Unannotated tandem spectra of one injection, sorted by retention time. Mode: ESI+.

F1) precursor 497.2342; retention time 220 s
#Peak m/z	Relative
156.008	3
249.126	4
329.178	3
340.985	3
358.988	3
378.997	3
412.188	2
495.103	3
495.239	19
497.235	100

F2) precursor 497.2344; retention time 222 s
#Peak m/z	Relative
437.235	23
438.237	5
495.241	100
497.238	21

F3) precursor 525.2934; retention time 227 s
#Peak m/z	Relative
271.130	1
525.295	100

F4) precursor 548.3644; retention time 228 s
#Peak m/z	Relative
120.080	19
133.086	100
175.058	20
177.111	75
193.064	21
195.059	25
221.139	19
503.304	48
527.267	30
548.361	36

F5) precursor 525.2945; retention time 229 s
#Peak m/z	Relative
271.130	1
525.296	100

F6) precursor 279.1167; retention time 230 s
#Peak m/z	Relative
116.963	50
138.033	99
147.037	71
160.046	41
160.989	35
176.985	26
179.000	74
180.003	26
205.016	100
249.042	65

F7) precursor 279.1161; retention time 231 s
#Peak m/z	Relative
116.963	44
132.959	19
138.031	100
147.037	83
160.045	26
160.989	41
176.986	21
179.000	66
205.015	88
249.042	58

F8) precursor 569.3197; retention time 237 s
#Peak m/z	Relative
293.143	1
569.321	100

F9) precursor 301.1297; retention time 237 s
#Peak m/z	Relative
116.962	17
138.032	100
147.038	57
160.045	31
160.988	37
178.999	42
202.999	18
205.014	66
249.041	43
293.067	33

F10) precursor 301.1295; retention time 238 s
#Peak m/z	Relative
116.964	39
138.032	100
147.038	83
160.045	43
160.990	29
178.999	65
182.059	34
205.015	100
249.041	68
293.068	38

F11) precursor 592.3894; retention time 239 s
#Peak m/z	Relative
133.086	99
177.111	84
178.117	27
195.058	35
201.119	39
221.130	28
312.121	27
547.328	39
548.337	30
592.387	100

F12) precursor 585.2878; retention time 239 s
#Peak m/z	Relative
173.131	2
203.102	3
222.941	2
237.128	1
293.144	2
336.097	1
569.045	1
582.675	2
583.292	3
585.288	100

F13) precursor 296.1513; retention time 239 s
#Peak m/z	Relative
139.051	40
145.019	100
161.064	38
183.076	39
189.041	51
207.055	57
233.067	51
234.072	61
277.094	48
294.146	53

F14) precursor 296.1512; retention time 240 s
#Peak m/z	Relative
138.037	65
139.048	73
145.017	100
161.066	85
175.053	74
189.042	63
207.054	79
233.067	65
273.130	57
294.149	64

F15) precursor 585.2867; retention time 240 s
#Peak m/z	Relative
525.291	11
583.292	100
585.288	84

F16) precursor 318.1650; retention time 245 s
#Peak m/z	Relative
100.992	34
145.016	55
189.043	54
207.053	100
208.057	44
233.069	80
251.084	48
277.096	48
278.096	37
316.159	58

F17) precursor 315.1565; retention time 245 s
#Peak m/z	Relative
145.017	55
161.064	35
163.027	28
189.042	53
207.054	45
233.069	82
251.079	47
277.095	51
293.143	47
315.156	100

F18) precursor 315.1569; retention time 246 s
#Peak m/z	Relative
145.017	37
161.063	36
163.028	27
189.043	49
207.053	50
233.069	69
251.080	34
277.096	43
293.144	49
315.156	100

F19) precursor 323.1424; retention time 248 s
#Peak m/z	Relative
138.032	96
147.039	78
160.046	42
160.987	31
179.001	59
182.058	66
205.017	100
249.042	62
279.076	40
293.068	31

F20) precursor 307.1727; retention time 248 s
#Peak m/z	Relative
126.046	40
133.085	96
135.117	56
136.074	60
144.077	50
166.086	70
173.075	48
177.111	100
193.064	60
246.105	44

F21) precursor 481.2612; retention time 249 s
#Peak m/z	Relative
120.080	5
128.130	5
133.091	5
166.085	6
270.810	5
315.155	5
357.065	5
377.791	7
479.245	27
481.261	100

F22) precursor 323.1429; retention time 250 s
#Peak m/z	Relative
138.033	84
146.044	54
147.039	64
160.989	46
168.051	37
178.999	48
183.073	44
205.012	100
279.078	40
293.069	56

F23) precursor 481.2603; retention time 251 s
#Peak m/z	Relative
120.082	7
177.095	6
179.061	6
237.127	5
249.114	5
256.106	6
286.154	5
353.162	5
479.246	18
481.262	100

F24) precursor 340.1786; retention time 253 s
#Peak m/z	Relative
133.086	35
145.017	41
189.039	58
195.058	39
233.070	64
251.081	54
277.098	32
278.097	30
337.671	100
340.177	77

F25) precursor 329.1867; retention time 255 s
#Peak m/z	Relative
82.914	36
119.026	40
123.079	42
133.087	99
134.090	42
138.088	33
173.074	39
177.110	100
217.103	36
261.121	55

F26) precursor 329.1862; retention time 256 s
#Peak m/z	Relative
103.036	57
113.963	69
120.081	68
133.084	90
144.079	56
146.036	82
176.097	74
177.114	100
178.116	74
205.042	76

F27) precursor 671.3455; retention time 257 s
#Peak m/z	Relative
157.106	2
167.119	3
226.050	2
229.031	2
473.516	2
613.342	5
614.351	3
653.243	2
668.918	2
671.346	100

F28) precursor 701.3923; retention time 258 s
#Peak m/z	Relative
134.087	1
701.393	100

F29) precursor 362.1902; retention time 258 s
#Peak m/z	Relative
100.988	12
133.086	18
145.018	18
177.111	11
189.044	12
233.067	13
277.093	18
359.683	47
360.192	26
362.191	100

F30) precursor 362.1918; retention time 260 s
#Peak m/z	Relative
133.084	32
177.114	8
189.042	10
207.052	11
218.100	8
233.068	13
277.095	14
359.683	16
360.187	25
362.190	100

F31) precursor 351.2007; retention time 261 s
#Peak m/z	Relative
122.071	20
133.086	100
134.091	17
139.096	28
144.074	15
177.111	42
188.109	16
196.097	35
199.099	16
331.172	19

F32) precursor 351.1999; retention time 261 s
#Peak m/z	Relative
102.068	32
122.072	33
123.079	44
133.085	100
134.088	33
177.111	83
187.114	37
196.096	50
287.151	38
347.164	34

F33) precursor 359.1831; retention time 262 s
#Peak m/z	Relative
145.017	17
161.064	18
174.070	20
189.042	23
218.097	24
233.068	53
277.097	26
321.118	22
337.164	27
359.180	100

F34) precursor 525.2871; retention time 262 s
#Peak m/z	Relative
120.080	6
129.097	8
185.163	7
187.078	7
187.107	8
229.158	6
328.217	6
476.180	5
523.273	19
525.286	100

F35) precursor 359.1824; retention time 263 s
#Peak m/z	Relative
174.070	25
189.044	40
196.084	25
207.051	26
233.069	32
251.079	27
277.093	33
321.121	27
337.169	27
359.182	100

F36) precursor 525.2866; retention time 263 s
#Peak m/z	Relative
136.071	5
187.108	10
212.105	5
235.138	4
261.037	6
393.143	4
450.227	5
522.230	5
523.275	7
525.288	100

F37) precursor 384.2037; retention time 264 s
#Peak m/z	Relative
133.084	7
176.073	5
177.109	6
207.051	7
227.060	8
251.080	9
278.094	5
381.697	15
382.191	7
384.204	100

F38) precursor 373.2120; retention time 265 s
#Peak m/z	Relative
102.069	18
131.067	20
132.079	17
133.085	100
144.074	24
177.112	92
217.104	20
221.135	21
261.124	20
331.171	19

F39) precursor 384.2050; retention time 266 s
#Peak m/z	Relative
133.085	8
166.088	4
177.113	6
196.085	4
207.053	5
233.069	9
251.081	5
381.699	11
382.200	10
384.205	100

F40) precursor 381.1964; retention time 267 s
#Peak m/z	Relative
133.085	36
145.018	17
189.042	30
196.083	22
207.054	30
233.069	48
251.079	38
277.093	32
359.184	31
381.194	100

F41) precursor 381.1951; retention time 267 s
#Peak m/z	Relative
133.085	26
161.063	31
189.041	29
196.083	28
207.053	38
218.100	34
233.070	51
277.096	31
359.180	33
381.196	100

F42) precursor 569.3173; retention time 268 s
#Peak m/z	Relative
101.072	8
183.112	12
197.124	10
211.112	15
228.134	9
231.171	7
339.167	32
340.169	15
567.293	32
569.312	100

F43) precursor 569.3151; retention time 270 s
#Peak m/z	Relative
101.069	8
120.082	12
169.131	8
183.112	11
211.110	21
215.157	9
231.172	8
339.163	32
567.296	16
569.312	100

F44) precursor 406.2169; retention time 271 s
#Peak m/z	Relative
133.086	6
144.076	3
145.017	3
166.089	3
177.112	8
189.045	3
403.210	3
403.710	5
404.212	3
406.217	100

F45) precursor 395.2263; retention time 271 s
#Peak m/z	Relative
118.066	23
133.085	96
144.076	28
164.069	19
177.111	85
190.086	74
261.130	19
272.129	41
305.157	23
351.170	100

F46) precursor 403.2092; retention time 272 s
#Peak m/z	Relative
133.085	41
144.078	16
177.110	43
218.097	16
233.068	29
240.110	19
251.081	29
277.095	26
381.193	29
403.209	100

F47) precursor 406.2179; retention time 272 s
#Peak m/z	Relative
133.085	18
144.079	4
145.019	7
177.110	8
207.056	6
331.168	4
403.208	4
403.710	10
404.207	8
406.217	100

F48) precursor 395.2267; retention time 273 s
#Peak m/z	Relative
131.071	20
133.086	49
144.076	21
164.069	13
166.090	16
177.112	40
190.086	49
221.135	12
272.128	23
351.168	100

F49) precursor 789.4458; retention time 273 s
#Peak m/z	Relative
133.081	2
155.076	2
177.108	2
490.144	2
573.699	2
621.103	2
658.114	2
757.133	2
782.402	2
789.445	100

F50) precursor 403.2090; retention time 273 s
#Peak m/z	Relative
115.959	19
133.087	41
174.073	20
196.088	24
218.097	22
233.069	41
262.120	24
277.095	29
381.194	26
403.207	100

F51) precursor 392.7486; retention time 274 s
#Peak m/z	Relative
131.081	57
133.086	100
136.076	37
177.115	34
202.109	32
217.099	52
287.143	38
307.139	43
327.162	38
347.177	37

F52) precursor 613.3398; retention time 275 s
#Peak m/z	Relative
95.082	13
121.082	13
130.068	13
136.076	13
201.123	18
229.150	17
303.193	13
331.217	16
611.326	92
613.338	100

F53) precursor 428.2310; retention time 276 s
#Peak m/z	Relative
133.084	13
157.131	6
166.088	6
177.112	7
183.075	5
185.130	7
425.216	12
425.722	12
426.224	6
428.231	100

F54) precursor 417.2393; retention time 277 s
#Peak m/z	Relative
102.067	21
133.087	93
144.081	70
159.088	55
170.059	22
177.111	100
188.071	19
199.091	21
221.137	41
361.107	19

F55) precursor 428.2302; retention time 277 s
#Peak m/z	Relative
133.086	7
144.073	6
177.109	4
188.067	3
251.077	3
321.124	4
331.177	5
403.713	4
425.724	4
428.230	100

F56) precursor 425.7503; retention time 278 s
#Peak m/z	Relative
144.079	95
166.087	73
174.071	84
177.110	84
183.081	73
189.044	100
207.054	65
218.097	95
303.112	75
403.213	86

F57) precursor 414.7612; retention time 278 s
#Peak m/z	Relative
102.069	33
133.085	100
134.094	19
144.072	22
166.089	22
177.111	45
221.139	22
339.209	17
340.165	20
375.194	18

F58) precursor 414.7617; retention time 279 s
#Peak m/z	Relative
89.060	41
133.085	90
143.119	74
159.093	51
177.114	100
193.100	46
213.136	45
242.074	46
274.022	44
375.081	42

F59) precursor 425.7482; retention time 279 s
#Peak m/z	Relative
110.070	53
133.082	90
136.074	56
145.019	69
177.110	62
240.100	84
251.084	76
302.142	100
313.212	66
403.208	71

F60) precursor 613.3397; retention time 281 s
#Peak m/z	Relative
111.045	14
143.115	17
171.118	16
215.140	14
249.089	15
314.080	13
333.148	17
566.230	15
611.326	17
613.338	100

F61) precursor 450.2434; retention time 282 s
#Peak m/z	Relative
133.084	8
177.111	11
188.070	8
277.093	6
295.187	5
331.215	7
447.737	9
448.237	7
448.727	5
450.243	100

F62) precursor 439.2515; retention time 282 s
#Peak m/z	Relative
120.080	34
122.072	45
123.079	32
133.087	100
144.078	30
166.088	46
177.113	60
195.070	32
226.121	30
259.114	30

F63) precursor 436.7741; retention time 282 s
#Peak m/z	Relative
102.066	45
122.070	35
133.087	100
134.088	24
144.074	26
164.074	26
166.086	32
177.111	98
212.101	24
344.175	43

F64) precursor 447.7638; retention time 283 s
#Peak m/z	Relative
133.085	65
144.075	100
177.112	84
199.184	87
200.176	74
233.069	54
277.093	66
331.212	51
401.165	57
425.221	61

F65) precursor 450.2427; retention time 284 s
#Peak m/z	Relative
120.079	14
133.088	13
219.146	14
255.759	9
277.092	10
284.093	14
313.203	10
331.215	13
427.234	13
450.244	100

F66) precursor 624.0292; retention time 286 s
#Peak m/z	Relative
477.990	7
540.005	15
558.015	5
622.029	100

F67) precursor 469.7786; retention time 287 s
#Peak m/z	Relative
133.086	95
166.081	66
177.111	79
180.103	100
221.138	77
233.074	62
303.109	56
312.363	64
346.190	73
347.171	59

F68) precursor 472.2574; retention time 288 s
#Peak m/z	Relative
120.080	21
133.086	24
167.071	19
186.095	18
251.075	21
276.211	20
278.980	16
347.165	52
469.236	27
472.256	100

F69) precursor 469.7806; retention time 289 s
#Peak m/z	Relative
155.101	67
159.090	76
167.074	80
177.114	68
211.146	65
233.067	67
251.079	61
259.079	80
331.148	65
347.175	100

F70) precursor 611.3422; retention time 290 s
#Peak m/z	Relative
180.100	21
231.069	20
259.095	23
345.181	88
346.187	30
470.263	81
471.269	33
486.257	42
488.267	25
611.340	100

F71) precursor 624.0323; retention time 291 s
#Peak m/z	Relative
393.970	6
455.986	5
477.987	6
540.004	13
558.018	4
622.029	100

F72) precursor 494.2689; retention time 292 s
#Peak m/z	Relative
120.082	19
133.086	24
177.103	18
226.086	14
389.139	19
396.350	20
410.076	14
491.265	24
491.763	29
494.269	100

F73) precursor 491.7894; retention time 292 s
#Peak m/z	Relative
133.088	49
177.113	100
183.150	45
229.153	41
262.121	37
279.173	37
331.221	44
339.210	40
359.244	36
473.218	40

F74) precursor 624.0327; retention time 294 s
#Peak m/z	Relative
393.970	5
477.990	6
540.008	14
558.017	6
622.029	100

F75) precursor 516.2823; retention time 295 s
#Peak m/z	Relative
119.085	19
120.085	14
122.071	27
133.088	15
144.047	14
283.121	24
284.138	16
391.202	16
499.289	14
516.282	100

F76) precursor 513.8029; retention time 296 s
#Peak m/z	Relative
122.072	73
133.082	86
166.088	62
177.111	78
221.139	79
254.153	61
265.112	77
283.119	100
356.150	59
471.732	57

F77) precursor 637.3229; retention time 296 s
#Peak m/z	Relative
271.145	5
343.164	38
344.173	100
345.175	22
469.256	22
470.257	10
512.240	9
513.243	6
637.324	36

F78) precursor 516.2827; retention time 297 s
#Peak m/z	Relative
119.086	20
122.071	65
144.049	25
144.082	21
159.090	19
224.084	19
283.118	37
287.170	22
421.193	19
516.283	100

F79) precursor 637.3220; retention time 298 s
#Peak m/z	Relative
329.146	8
343.166	44
344.173	100
345.174	29
468.246	7
469.254	28
470.256	7
512.241	19
513.243	12
637.322	32

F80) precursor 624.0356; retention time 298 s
#Peak m/z	Relative
477.990	7
540.005	17
558.018	6
622.029	100

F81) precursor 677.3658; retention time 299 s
#Peak m/z	Relative
136.080	18
143.059	15
177.114	21
199.010	14
261.127	27
433.130	14
449.194	19
653.812	14
674.354	22
677.364	100

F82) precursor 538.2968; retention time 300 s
#Peak m/z	Relative
120.076	29
133.064	17
173.100	15
200.137	32
217.094	28
248.102	17
313.149	16
316.053	16
372.076	19
538.298	100

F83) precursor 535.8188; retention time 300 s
#Peak m/z	Relative
120.081	47
123.076	52
129.099	52
140.072	47
144.078	100
214.994	46
221.140	58
283.123	51
355.219	51
439.108	44

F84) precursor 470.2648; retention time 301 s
#Peak m/z	Relative
110.074	20
120.079	16
152.071	16
166.085	20
186.122	18
285.161	24
327.169	16
345.178	100
346.186	36
470.265	70

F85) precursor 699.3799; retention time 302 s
#Peak m/z	Relative
136.075	19
387.989	15
393.215	16
409.082	16
436.703	18
543.142	16
696.378	21
696.865	20
697.375	28
699.375	100

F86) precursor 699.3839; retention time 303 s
#Peak m/z	Relative
133.086	20
177.113	19
293.184	21
339.053	15
393.195	16
473.198	15
542.063	15
616.021	17
696.357	16
699.378	100

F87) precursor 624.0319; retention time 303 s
#Peak m/z	Relative
393.971	6
475.992	4
477.988	6
540.006	13
558.016	6
622.029	100

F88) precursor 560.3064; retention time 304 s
#Peak m/z	Relative
120.081	18
144.076	16
157.133	20
185.161	21
213.157	34
222.128	25
283.172	20
343.161	15
557.296	21
560.308	100

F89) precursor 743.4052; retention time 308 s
#Peak m/z	Relative
91.046	16
133.083	18
155.067	20
177.112	35
229.157	19
283.182	16
309.189	18
310.165	19
741.395	19
743.405	100

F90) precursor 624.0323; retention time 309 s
#Peak m/z	Relative
477.989	6
540.005	13
558.015	6
622.030	100

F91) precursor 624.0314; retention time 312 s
#Peak m/z	Relative
393.972	5
477.989	6
540.005	14
558.018	6
622.029	100

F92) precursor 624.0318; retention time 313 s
#Peak m/z	Relative
393.972	4
475.992	5
477.989	5
540.006	14
558.017	5
622.030	100

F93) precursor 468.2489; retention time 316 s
#Peak m/z	Relative
110.070	86
131.086	51
156.077	67
159.088	53
194.104	87
258.140	72
286.131	69
325.157	63
343.163	81
468.250	100

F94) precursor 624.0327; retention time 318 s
#Peak m/z	Relative
475.992	7
477.991	5
540.007	13
558.016	6
622.029	100

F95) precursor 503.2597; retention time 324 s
#Peak m/z	Relative
120.079	9
158.099	7
165.098	8
227.103	7
230.118	8
277.096	11
304.148	7
345.142	12
346.150	10
503.257	100

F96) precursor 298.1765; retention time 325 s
#Peak m/z	Relative
126.090	27
160.075	27
166.085	70
211.123	27
212.131	30
213.135	51
270.134	33
271.139	33
272.151	28
285.157	100

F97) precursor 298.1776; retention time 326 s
#Peak m/z	Relative
126.091	75
152.068	61
166.085	98
180.099	65
211.123	57
212.133	53
213.138	75
225.139	57
271.145	72
285.158	100

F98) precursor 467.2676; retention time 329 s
#Peak m/z	Relative
122.072	89
123.077	25
133.082	12
139.097	20
167.098	11
273.226	11
283.169	15
301.187	16
330.209	12
467.268	100

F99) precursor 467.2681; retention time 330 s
#Peak m/z	Relative
107.053	6
122.071	95
123.077	29
139.098	20
140.097	6
283.171	11
301.184	16
302.186	7
331.209	8
467.268	100

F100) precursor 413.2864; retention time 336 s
#Peak m/z	Relative
104.031	15
107.088	16
121.027	13
129.104	16
137.060	19
138.055	14
152.060	18
213.057	16
404.240	16
413.284	100

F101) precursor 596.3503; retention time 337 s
#Peak m/z	Relative
147.044	28
180.108	15
285.153	12
345.180	62
346.183	12
408.199	14
468.252	12
470.263	100
471.268	49
596.343	18

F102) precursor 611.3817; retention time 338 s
#Peak m/z	Relative
122.071	100
123.078	27
124.086	21
149.080	31
167.093	29
265.108	25
593.365	62
594.367	41
609.273	21
611.382	42

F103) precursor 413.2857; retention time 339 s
#Peak m/z	Relative
121.025	21
130.084	17
189.117	16
211.037	16
236.032	18
349.155	22
394.163	16
411.266	29
411.347	21
413.284	100

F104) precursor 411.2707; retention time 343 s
#Peak m/z	Relative
159.113	12
172.113	10
182.998	10
204.956	10
331.220	12
341.234	13
351.248	21
358.235	15
409.251	21
411.272	100

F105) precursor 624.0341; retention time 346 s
#Peak m/z	Relative
455.987	6
475.989	4
477.988	5
540.005	15
622.029	100

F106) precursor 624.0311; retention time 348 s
#Peak m/z	Relative
477.990	8
540.005	11
558.017	5
622.029	100

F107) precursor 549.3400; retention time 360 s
#Peak m/z	Relative
133.088	9
144.075	8
166.092	11
299.176	65
300.182	100
301.188	32
424.258	22
425.267	27
426.269	16
549.343	49

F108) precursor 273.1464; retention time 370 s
#Peak m/z	Relative
62.091	11
106.063	16
107.070	15
135.073	17
136.076	16
150.093	100
187.079	11
188.971	15
220.905	11
273.143	14

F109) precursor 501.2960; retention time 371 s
#Peak m/z	Relative
110.071	51
122.070	43
123.080	100
124.086	86
253.110	43
265.108	27
283.120	55
284.123	26
485.294	23
501.289	29

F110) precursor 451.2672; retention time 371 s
#Peak m/z	Relative
120.083	16
132.971	12
145.103	17
179.074	23
257.171	12
299.134	13
331.214	21
349.233	13
391.245	14
451.268	100

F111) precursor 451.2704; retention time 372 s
#Peak m/z	Relative
121.103	13
249.131	12
314.215	15
341.237	13
349.238	35
350.247	16
391.254	27
443.041	12
448.307	15
451.271	100

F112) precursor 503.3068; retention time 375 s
#Peak m/z	Relative
110.071	14
122.071	100
123.079	34
124.087	19
144.047	22
149.082	46
154.043	24
167.092	28
283.125	27
485.296	23

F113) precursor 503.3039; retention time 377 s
#Peak m/z	Relative
122.071	89
123.076	100
144.048	45
149.082	58
167.091	72
207.056	49
283.121	38
485.293	49
486.302	50
503.310	37

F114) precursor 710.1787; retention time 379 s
#Peak m/z	Relative
102.068	29
111.073	14
115.079	15
124.081	30
133.086	100
144.078	39
146.094	34
155.101	31
177.113	63
199.123	15

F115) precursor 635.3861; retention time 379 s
#Peak m/z	Relative
110.073	46
122.071	100
123.078	70
124.084	67
133.085	43
149.083	44
167.094	40
177.114	51
253.112	60
283.123	67

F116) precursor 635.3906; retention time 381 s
#Peak m/z	Relative
122.072	100
124.083	41
133.088	81
146.096	57
149.082	78
167.092	49
177.115	54
253.113	68
283.123	47
635.398	75

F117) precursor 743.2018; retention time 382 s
#Peak m/z	Relative
102.070	88
124.082	49
125.084	15
133.086	100
146.092	28
155.100	50
166.085	25
177.113	60
178.115	19
221.141	18

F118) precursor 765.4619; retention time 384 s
#Peak m/z	Relative
102.067	38
124.080	33
133.086	100
134.088	16
144.076	34
146.093	33
155.100	19
168.111	16
177.111	58
221.136	30

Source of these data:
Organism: Homo sapiens
MS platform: maXis
Study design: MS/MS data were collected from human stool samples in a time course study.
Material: stool
Method: maXis instrument, MS/MS
Project: Human Stool Study from Human Stool
